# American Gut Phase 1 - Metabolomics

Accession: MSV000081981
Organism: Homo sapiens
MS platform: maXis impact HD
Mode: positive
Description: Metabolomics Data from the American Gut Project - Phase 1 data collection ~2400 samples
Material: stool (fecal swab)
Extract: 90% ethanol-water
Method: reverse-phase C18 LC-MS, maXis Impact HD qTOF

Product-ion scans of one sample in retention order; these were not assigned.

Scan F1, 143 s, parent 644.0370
m/z | Relative
---: | ---:
186.9650 | 22
250.9072 | 16
263.1436 | 16
305.1064 | 21
310.9095 | 18
429.1682 | 14
485.9563 | 17
523.2470 | 25
537.2722 | 14
562.0008 | 14
585.4852 | 18
590.5281 | 14
602.0312 | 33
603.0222 | 17
641.0054 | 100
641.2249 | 17
641.4958 | 21
642.4961 | 16

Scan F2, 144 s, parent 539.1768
m/z | Relative
---: | ---:
229.0498 | 13
230.1120 | 10
266.9198 | 9
279.1308 | 11
286.9291 | 9
341.2122 | 11
353.1650 | 9
372.0428 | 9
389.7247 | 12
397.0802 | 8
412.9008 | 8
419.2252 | 15
426.0327 | 9
466.1495 | 9
480.1286 | 17
501.0867 | 11
504.0529 | 9
539.1780 | 100

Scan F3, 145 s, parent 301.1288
m/z | Relative
---: | ---:
89.0572 | 12
144.1010 | 7
193.0819 | 10
204.9983 | 7
207.0531 | 8
210.9539 | 7
213.1607 | 7
241.0385 | 9
245.0480 | 11
253.0806 | 7
255.2108 | 9
256.8825 | 10
261.0423 | 10
279.9992 | 11
283.2256 | 8
298.0370 | 8
299.2708 | 11
301.1261 | 100

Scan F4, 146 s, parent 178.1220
m/z | Relative
---: | ---:
111.0033 | 6
119.0022 | 5
119.0496 | 8
136.0163 | 10
149.0151 | 18
159.0493 | 7
159.9410 | 10
172.9544 | 7
178.1239 | 100

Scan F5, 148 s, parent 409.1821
m/z | Relative
---: | ---:
95.8576 | 2
169.0416 | 2
171.0833 | 2
250.9374 | 2
315.0483 | 2
321.1305 | 3
325.1807 | 3
349.1822 | 12
360.9716 | 2
386.0199 | 2
407.1456 | 5
407.1892 | 95
409.1814 | 100

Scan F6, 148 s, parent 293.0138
m/z | Relative
---: | ---:
131.0851 | 79
138.1091 | 45
140.9168 | 66
145.0506 | 47
151.9616 | 87
164.0708 | 66
193.1408 | 63
235.1157 | 74
242.0830 | 84
255.0033 | 100

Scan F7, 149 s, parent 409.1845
m/z | Relative
---: | ---:
349.1842 | 11
407.1888 | 100
409.1839 | 10

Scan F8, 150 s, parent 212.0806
m/z | Relative
---: | ---:
126.0395 | 7
126.1642 | 5
133.0169 | 7
147.0142 | 8
161.0652 | 16
163.0251 | 6
174.0769 | 11
183.0817 | 14
194.0921 | 6
195.0526 | 9
195.1122 | 9
203.0744 | 7
212.0841 | 100

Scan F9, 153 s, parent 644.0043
m/z | Relative
---: | ---:
127.0824 | 7
129.0535 | 7
204.9401 | 6
389.0731 | 7
391.1255 | 6
429.9763 | 6
439.9773 | 6
441.0539 | 6
481.2686 | 13
492.2812 | 6
517.9958 | 9
602.0198 | 22
630.0277 | 7
640.9295 | 6
640.9977 | 49
641.2280 | 7
641.2837 | 9
644.0129 | 100

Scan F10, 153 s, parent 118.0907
m/z | Relative
---: | ---:
76.9278 | 100
115.0565 | 93

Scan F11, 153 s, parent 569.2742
m/z | Relative
---: | ---:
179.0415 | 9
235.0666 | 11
271.0392 | 9
306.8986 | 9
310.8799 | 9
322.8963 | 10
347.0526 | 12
351.3836 | 8
366.0384 | 8
388.9965 | 8
415.9499 | 11
429.7328 | 8
467.1151 | 8
480.9131 | 11
537.3141 | 9
549.2340 | 11
567.2850 | 14
569.2720 | 100

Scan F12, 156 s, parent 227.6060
m/z | Relative
---: | ---:
89.0599 | 12
115.0369 | 7
124.9998 | 7
144.8873 | 13
145.0164 | 25
146.0599 | 7
147.0535 | 7
161.0647 | 32
163.0289 | 26
168.9178 | 11
177.0412 | 10
183.0792 | 82
184.0817 | 7
186.9535 | 15
189.0455 | 12
205.0359 | 7
205.0913 | 100
207.0529 | 31

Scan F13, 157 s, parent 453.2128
m/z | Relative
---: | ---:
393.2102 | 16
394.2157 | 3
451.2147 | 100
453.2136 | 11

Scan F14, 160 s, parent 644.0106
m/z | Relative
---: | ---:
227.1022 | 7
331.1202 | 5
367.2489 | 5
423.9020 | 5
489.4948 | 7
506.4802 | 6
572.9338 | 7
581.9363 | 5
600.8887 | 7
619.1627 | 5
625.3080 | 6
639.5930 | 5
641.0106 | 36
641.4982 | 15
641.9958 | 7
642.0280 | 7
642.3454 | 5
644.0110 | 100

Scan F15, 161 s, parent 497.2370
m/z | Relative
---: | ---:
80.9463 | 2
123.1222 | 2
144.0397 | 2
229.9249 | 2
241.1682 | 2
245.0686 | 2
288.9886 | 1
305.1256 | 2
309.0302 | 2
309.8930 | 2
324.9543 | 2
369.2298 | 1
391.0104 | 2
450.7106 | 2
472.4656 | 2
494.2574 | 2
495.2431 | 25
497.2367 | 100

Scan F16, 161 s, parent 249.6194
m/z | Relative
---: | ---:
139.0493 | 18
161.0642 | 21
163.0298 | 17
165.0326 | 6
174.0651 | 7
181.8615 | 10
182.0706 | 6
183.0802 | 40
189.0445 | 9
196.0812 | 8
205.0901 | 31
207.0542 | 44
218.0878 | 8
227.1047 | 100
229.0623 | 5
233.0712 | 30
242.9555 | 5
245.1181 | 7

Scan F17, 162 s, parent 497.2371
m/z | Relative
---: | ---:
437.2357 | 7
438.2374 | 3
495.2421 | 100
497.2358 | 32

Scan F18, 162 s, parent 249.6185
m/z | Relative
---: | ---:
126.0456 | 9
133.0878 | 9
139.0540 | 9
145.0146 | 15
148.0557 | 15
161.0685 | 26
163.0290 | 52
181.0399 | 17
183.0859 | 15
189.0452 | 15
196.0106 | 12
205.0905 | 40
207.0517 | 13
218.1030 | 13
227.1050 | 100
233.0690 | 26
234.0764 | 17
238.7497 | 11

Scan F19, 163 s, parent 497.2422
m/z | Relative
---: | ---:
437.2361 | 12
495.2410 | 100
497.2411 | 9

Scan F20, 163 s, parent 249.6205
m/z | Relative
---: | ---:
107.0851 | 20
139.0753 | 26
143.9716 | 26
148.0528 | 25
152.0618 | 19
161.0696 | 100
163.0270 | 50
176.9262 | 20
181.0461 | 18
183.0698 | 27
189.0407 | 17
205.0903 | 67
207.0480 | 19
219.1028 | 25
228.1046 | 25
231.0775 | 27
233.0708 | 37
236.0755 | 15

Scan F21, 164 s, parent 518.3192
m/z | Relative
---: | ---:
103.0393 | 33
117.0657 | 30
117.9977 | 33
133.0815 | 34
183.0938 | 30
209.0730 | 30
218.2023 | 30
239.0960 | 43
253.1064 | 30
319.8428 | 28
385.0997 | 37
405.0081 | 42
463.8022 | 30
473.2752 | 33
500.3325 | 37
501.1421 | 53
504.2929 | 29
518.3135 | 100

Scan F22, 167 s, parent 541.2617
m/z | Relative
---: | ---:
168.9131 | 3
185.0480 | 3
285.1153 | 3
338.0627 | 2
354.8566 | 2
369.1264 | 3
377.8652 | 2
458.2114 | 3
477.1112 | 3
481.2596 | 9
482.2664 | 3
490.9660 | 3
499.0209 | 3
515.7430 | 3
522.5834 | 2
539.2658 | 76
539.3546 | 3
541.2627 | 100

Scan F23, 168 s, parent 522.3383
m/z | Relative
---: | ---:
89.0600 | 43
90.0629 | 2
133.0857 | 41
134.0892 | 2
177.1124 | 18
221.1390 | 5
265.1648 | 3
283.1759 | 2
309.1908 | 3
353.2191 | 2
459.2802 | 2
503.3067 | 100
504.3089 | 24
505.3114 | 6
520.3329 | 90
522.3354 | 8

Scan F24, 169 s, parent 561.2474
m/z | Relative
---: | ---:
151.0369 | 7
198.9796 | 8
245.1177 | 5
265.1678 | 6
284.8487 | 7
287.1371 | 6
295.9700 | 7
325.7694 | 7
333.7879 | 6
344.0945 | 9
413.9566 | 6
462.2067 | 7
465.2387 | 6
471.1325 | 7
492.0408 | 6
515.9598 | 6
558.2426 | 10
561.2476 | 100

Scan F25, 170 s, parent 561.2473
m/z | Relative
---: | ---:
131.0096 | 11
236.0860 | 7
245.0154 | 7
265.1002 | 6
311.1842 | 6
348.8904 | 8
354.0271 | 7
403.0109 | 6
421.6700 | 8
427.7509 | 9
484.9623 | 8
486.9665 | 8
490.3461 | 7
494.4186 | 8
513.7291 | 8
519.7092 | 6
543.2672 | 9
561.2508 | 100

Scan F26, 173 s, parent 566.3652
m/z | Relative
---: | ---:
87.0441 | 3
89.0597 | 32
133.0857 | 29
134.0886 | 2
177.1122 | 13
221.1365 | 4
309.1912 | 3
547.3312 | 67
548.3361 | 16
549.3365 | 4
564.3590 | 100
566.3655 | 6

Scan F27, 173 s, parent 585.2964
m/z | Relative
---: | ---:
525.2911 | 11
526.2908 | 2
583.2939 | 100
585.2900 | 32

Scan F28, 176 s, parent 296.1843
m/z | Relative
---: | ---:
80.0551 | 45
87.0427 | 8
89.0598 | 100
90.0605 | 15
102.0690 | 9
105.0476 | 6
117.0713 | 5
124.0791 | 10
133.0850 | 74
153.1667 | 6
155.1003 | 14
164.1035 | 6
177.1127 | 16
178.1179 | 11
185.0520 | 7
233.0282 | 6
248.8865 | 6
294.1584 | 9

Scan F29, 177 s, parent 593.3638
m/z | Relative
---: | ---:
87.0423 | 4
89.0600 | 51
131.0724 | 5
133.0853 | 67
134.0889 | 5
177.1123 | 44
178.1157 | 5
221.1373 | 22
265.1619 | 8
283.1761 | 3
309.1883 | 7
353.2190 | 4
371.2301 | 3
397.2442 | 3
441.2659 | 3
547.3350 | 7
591.3589 | 100
593.3644 | 9

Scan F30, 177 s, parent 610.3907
m/z | Relative
---: | ---:
87.0438 | 3
89.0598 | 26
133.0858 | 27
134.0893 | 2
177.1113 | 12
221.1390 | 3
265.1619 | 2
591.3580 | 48
592.3619 | 11
593.3645 | 2
608.3848 | 100
610.3901 | 7

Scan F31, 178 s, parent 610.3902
m/z | Relative
---: | ---:
89.0598 | 22
131.0701 | 2
133.0858 | 24
134.0890 | 2
177.1118 | 12
221.1382 | 5
591.3572 | 42
592.3651 | 10
593.3595 | 2
608.3856 | 100
610.3895 | 5

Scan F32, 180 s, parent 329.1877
m/z | Relative
---: | ---:
87.0418 | 23
89.0600 | 100
90.0645 | 13
90.9750 | 12
133.0872 | 90
134.0948 | 17
144.0771 | 76
162.9720 | 15
166.0909 | 32
177.1102 | 61
182.0585 | 16
188.1011 | 25
210.1202 | 16
243.8429 | 13
295.1162 | 13
314.6769 | 17
327.1949 | 19
329.1882 | 24

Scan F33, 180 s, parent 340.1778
m/z | Relative
---: | ---:
89.0606 | 5
99.9853 | 1
144.0803 | 2
145.0762 | 1
166.0934 | 2
175.0847 | 1
183.0596 | 1
206.0977 | 2
241.9675 | 2
243.1181 | 1
317.1508 | 1
321.1337 | 1
329.1838 | 2
330.1978 | 1
337.1690 | 1
338.1066 | 1
338.1758 | 4
340.1793 | 100

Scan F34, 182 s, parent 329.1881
m/z | Relative
---: | ---:
89.0598 | 100
111.0736 | 13
133.0855 | 91
134.0898 | 31
144.0777 | 52
166.0890 | 83
177.1138 | 48
181.0701 | 13
187.1116 | 13
188.1033 | 15
211.0796 | 17
221.1367 | 30
232.1269 | 11
237.1189 | 11
243.0211 | 12
263.1240 | 11
283.1706 | 11
317.9105 | 13

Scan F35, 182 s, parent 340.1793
m/z | Relative
---: | ---:
89.0596 | 2
133.0864 | 1
177.1125 | 1
197.0884 | 2
210.0904 | 1
211.1120 | 1
265.0436 | 1
268.9119 | 1
287.9696 | 2
306.9361 | 1
321.0884 | 1
323.9902 | 1
326.9791 | 1
330.1900 | 1
337.6891 | 2
338.1654 | 3
338.6726 | 3
340.1786 | 100

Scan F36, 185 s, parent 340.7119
m/z | Relative
---: | ---:
80.0550 | 18
87.0460 | 4
89.0606 | 100
102.0676 | 26
107.0710 | 4
111.0755 | 5
124.0807 | 18
133.0512 | 3
133.0854 | 77
134.0866 | 6
146.0897 | 5
155.0996 | 24
164.1087 | 3
175.0963 | 3
177.1116 | 38
199.1240 | 10
221.1443 | 6
283.1727 | 6

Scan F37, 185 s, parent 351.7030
m/z | Relative
---: | ---:
80.0546 | 6
87.0463 | 5
89.0603 | 100
133.0854 | 60
144.0776 | 70
166.0908 | 37
177.1110 | 9
178.1279 | 6
188.1003 | 39
210.1152 | 20
221.1400 | 10
230.9043 | 5
232.1290 | 10
243.1220 | 5
245.9412 | 5
250.9380 | 5
265.1630 | 5
313.6605 | 7

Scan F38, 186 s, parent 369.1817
m/z | Relative
---: | ---:
85.0842 | 6
89.0602 | 18
133.0170 | 6
133.0864 | 6
149.0184 | 6
175.0366 | 7
177.9203 | 6
213.0484 | 7
233.0569 | 9
239.1214 | 7
247.9389 | 10
251.0985 | 7
325.1075 | 6
339.2220 | 7
340.1365 | 7
348.4153 | 6
367.1043 | 7
369.1852 | 100

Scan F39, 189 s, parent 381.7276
m/z | Relative
---: | ---:
89.0602 | 100
133.0870 | 68
144.0777 | 30
166.0902 | 43
177.1127 | 26
188.1035 | 39
189.0463 | 10
207.0521 | 12
210.1158 | 29
221.1369 | 18
232.1281 | 23
276.1533 | 11
277.0980 | 11
329.1824 | 10
347.1731 | 12
359.1939 | 10
362.7264 | 14
373.2134 | 47

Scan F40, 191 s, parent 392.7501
m/z | Relative
---: | ---:
80.0560 | 13
89.0608 | 63
102.0683 | 16
133.0861 | 100
144.0770 | 19
155.1003 | 24
166.0893 | 12
168.1082 | 11
177.1123 | 84
199.1268 | 26
221.1388 | 26
232.1283 | 9
243.1503 | 23
247.9290 | 9
265.1617 | 11
360.0151 | 9
384.2430 | 16
391.1952 | 25

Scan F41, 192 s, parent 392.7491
m/z | Relative
---: | ---:
80.0556 | 18
87.0452 | 16
89.0126 | 8
89.0599 | 100
90.0617 | 11
102.0672 | 10
124.0827 | 23
133.0867 | 78
134.0868 | 11
144.0769 | 14
177.1128 | 61
188.1057 | 23
199.1251 | 18
221.1373 | 40
287.1815 | 10
351.2206 | 8
384.2311 | 11
391.2007 | 11

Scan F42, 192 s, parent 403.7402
m/z | Relative
---: | ---:
89.0600 | 100
103.0368 | 22
133.0855 | 89
144.0766 | 44
155.0961 | 11
166.0892 | 28
177.1099 | 30
188.1015 | 43
207.0509 | 13
210.1152 | 31
221.1366 | 20
232.1267 | 24
240.1109 | 12
276.1520 | 15
351.2009 | 14
384.2338 | 25
395.2287 | 49
396.2310 | 15

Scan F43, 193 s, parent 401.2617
m/z | Relative
---: | ---:
87.0452 | 18
89.0608 | 100
133.0853 | 75
151.0655 | 12
166.0884 | 16
177.1109 | 16
188.1042 | 18
195.0860 | 11
210.1167 | 22
221.1410 | 16
243.1492 | 16
265.1725 | 14
353.2190 | 11
381.0740 | 13
384.2320 | 15
395.2330 | 18
399.2044 | 11
401.2623 | 11

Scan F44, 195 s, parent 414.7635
m/z | Relative
---: | ---:
80.0548 | 22
89.0613 | 100
102.0675 | 10
103.0401 | 19
120.0782 | 12
133.0875 | 45
155.0967 | 39
177.1133 | 56
178.1093 | 10
195.1293 | 11
199.1233 | 18
221.0954 | 11
221.1369 | 26
222.1472 | 14
243.1584 | 13
403.6871 | 12
406.2527 | 21
413.2196 | 30

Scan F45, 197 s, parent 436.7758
m/z | Relative
---: | ---:
87.0478 | 6
89.0597 | 73
133.0848 | 100
144.0752 | 23
146.0932 | 7
155.0961 | 14
166.0915 | 29
177.1133 | 50
188.1038 | 11
195.1306 | 8
199.1277 | 18
210.1172 | 14
221.1402 | 18
243.1525 | 7
276.9733 | 6
428.2717 | 8
428.7679 | 6
435.2161 | 55

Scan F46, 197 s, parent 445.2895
m/z | Relative
---: | ---:
87.0462 | 24
89.0608 | 100
90.0618 | 15
133.0867 | 82
177.1111 | 61
188.1057 | 33
210.1164 | 44
221.1387 | 49
232.1308 | 30
243.1508 | 22
254.1379 | 27
428.2660 | 32
428.7554 | 30
436.7811 | 51
437.2746 | 30
439.2538 | 77
439.7608 | 15
443.2354 | 34

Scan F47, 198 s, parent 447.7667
m/z | Relative
---: | ---:
89.0591 | 92
133.0871 | 100
166.0910 | 42
177.1121 | 81
188.1014 | 30
199.1220 | 22
210.1159 | 27
221.1397 | 18
232.1283 | 40
243.1460 | 25
254.1432 | 45
276.1567 | 32
283.1714 | 17
428.2669 | 20
428.7618 | 25
429.2744 | 22
439.2542 | 75
439.7579 | 42

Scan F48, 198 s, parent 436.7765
m/z | Relative
---: | ---:
89.0599 | 96
103.0414 | 8
124.0792 | 9
133.0877 | 100
144.0734 | 17
155.0967 | 20
166.0905 | 30
177.1117 | 32
178.1207 | 9
188.1019 | 22
199.1267 | 12
221.1375 | 11
232.1320 | 13
265.1614 | 20
283.1761 | 8
425.7567 | 9
428.2633 | 14
435.2194 | 46

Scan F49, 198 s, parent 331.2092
m/z | Relative
---: | ---:
117.0732 | 3
119.0883 | 1
149.0616 | 4
179.0693 | 1
190.9660 | 3
194.8993 | 1
215.9722 | 2
245.7800 | 2
269.0939 | 2
287.1963 | 1
306.1293 | 2
307.0844 | 1
315.1135 | 3
329.0267 | 2
329.1591 | 3
329.1951 | 22
329.6671 | 1
331.2089 | 100

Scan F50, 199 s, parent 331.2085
m/z | Relative
---: | ---:
107.0843 | 1
127.1142 | 2
133.1025 | 1
156.8132 | 1
167.9892 | 1
174.1765 | 1
204.9496 | 1
215.8710 | 2
227.1117 | 1
244.9109 | 1
263.0609 | 1
265.0814 | 2
269.1715 | 1
293.1711 | 1
315.9700 | 1
328.9420 | 1
329.1976 | 13
331.2085 | 100

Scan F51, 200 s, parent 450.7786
m/z | Relative
---: | ---:
80.0544 | 20
87.0444 | 11
89.0584 | 31
90.0610 | 15
102.0649 | 17
111.0725 | 13
113.0610 | 19
116.0790 | 12
133.0871 | 100
155.0995 | 42
177.1132 | 63
178.1105 | 9
189.1111 | 10
199.1281 | 13
221.1348 | 17
243.1536 | 14
384.2396 | 9
449.1859 | 9

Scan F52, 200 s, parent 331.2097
m/z | Relative
---: | ---:
138.0084 | 3
140.9586 | 3
145.1028 | 4
167.0639 | 2
198.0800 | 4
213.1489 | 4
220.9049 | 3
233.9635 | 3
237.8975 | 3
240.1077 | 3
265.0877 | 2
269.0265 | 2
273.0085 | 4
295.1789 | 4
301.0982 | 5
329.1240 | 4
329.1886 | 18
331.2073 | 100

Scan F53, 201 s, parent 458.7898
m/z | Relative
---: | ---:
89.0594 | 78
90.0620 | 10
103.0403 | 8
124.0814 | 10
133.0855 | 100
134.0886 | 10
144.0782 | 25
166.0918 | 31
177.1123 | 37
186.1208 | 8
199.1286 | 8
210.1183 | 20
221.1376 | 14
243.1509 | 8
265.1640 | 13
266.9085 | 9
450.2656 | 12
457.2387 | 37

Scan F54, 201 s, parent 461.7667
m/z | Relative
---: | ---:
89.0600 | 100
91.0762 | 11
102.0701 | 19
124.0785 | 11
133.0851 | 69
144.0732 | 28
146.0930 | 20
155.0943 | 21
166.0877 | 57
177.1114 | 36
197.1016 | 10
199.1253 | 19
210.1178 | 65
232.1120 | 12
254.0877 | 14
254.1479 | 15
444.4912 | 12
450.2645 | 12

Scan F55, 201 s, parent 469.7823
m/z | Relative
---: | ---:
89.0590 | 79
103.0404 | 9
133.0871 | 100
177.1096 | 22
188.1048 | 30
199.1241 | 14
210.1199 | 10
221.1385 | 19
232.1316 | 21
239.1237 | 16
254.1417 | 10
295.6920 | 12
406.2476 | 9
450.2726 | 12
450.7784 | 11
459.2878 | 13
461.2628 | 31
461.7656 | 20

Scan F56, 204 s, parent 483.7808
m/z | Relative
---: | ---:
89.0596 | 100
103.0425 | 12
133.0841 | 68
144.0716 | 14
155.0986 | 20
166.0892 | 23
177.1163 | 39
188.1052 | 25
199.1299 | 20
203.0828 | 14
221.1341 | 18
239.1546 | 10
243.1445 | 12
254.1412 | 10
265.1622 | 24
276.1534 | 17
450.2705 | 11
472.2876 | 15

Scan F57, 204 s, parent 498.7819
m/z | Relative
---: | ---:
89.0611 | 100
103.0369 | 79
103.0762 | 51
133.0881 | 78
167.0999 | 41
177.1139 | 66
199.0453 | 43
199.1304 | 51
204.0841 | 50
207.1204 | 53
208.1275 | 40
210.1214 | 40
254.1447 | 65
276.1554 | 40
298.1710 | 41
424.9721 | 47
481.2686 | 44
490.2665 | 44

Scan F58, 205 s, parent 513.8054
m/z | Relative
---: | ---:
89.0602 | 100
133.0850 | 93
166.0913 | 18
177.1118 | 37
188.1026 | 53
210.1143 | 38
221.1386 | 24
232.1272 | 38
243.1543 | 15
254.1467 | 40
265.1613 | 26
276.1543 | 23
494.3156 | 26
502.8142 | 20
503.3118 | 32
505.2951 | 87
505.7980 | 61
506.2890 | 29

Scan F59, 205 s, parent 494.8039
m/z | Relative
---: | ---:
89.0599 | 73
102.0711 | 10
133.0872 | 85
146.0951 | 19
147.0613 | 7
155.0993 | 12
167.0797 | 7
175.0994 | 6
177.1135 | 100
221.1400 | 28
232.1317 | 6
243.1504 | 13
291.7870 | 7
401.9877 | 12
410.7530 | 8
415.7909 | 8
483.7821 | 17
491.7593 | 11

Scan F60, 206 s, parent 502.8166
m/z | Relative
---: | ---:
89.0605 | 77
133.0854 | 100
134.0903 | 13
144.0769 | 18
155.1006 | 14
166.0945 | 11
177.1127 | 27
188.1130 | 16
199.1229 | 14
210.1212 | 19
221.1452 | 35
232.1296 | 16
254.1389 | 13
265.1626 | 17
276.1539 | 11
327.6751 | 11
468.4575 | 16
501.2563 | 45
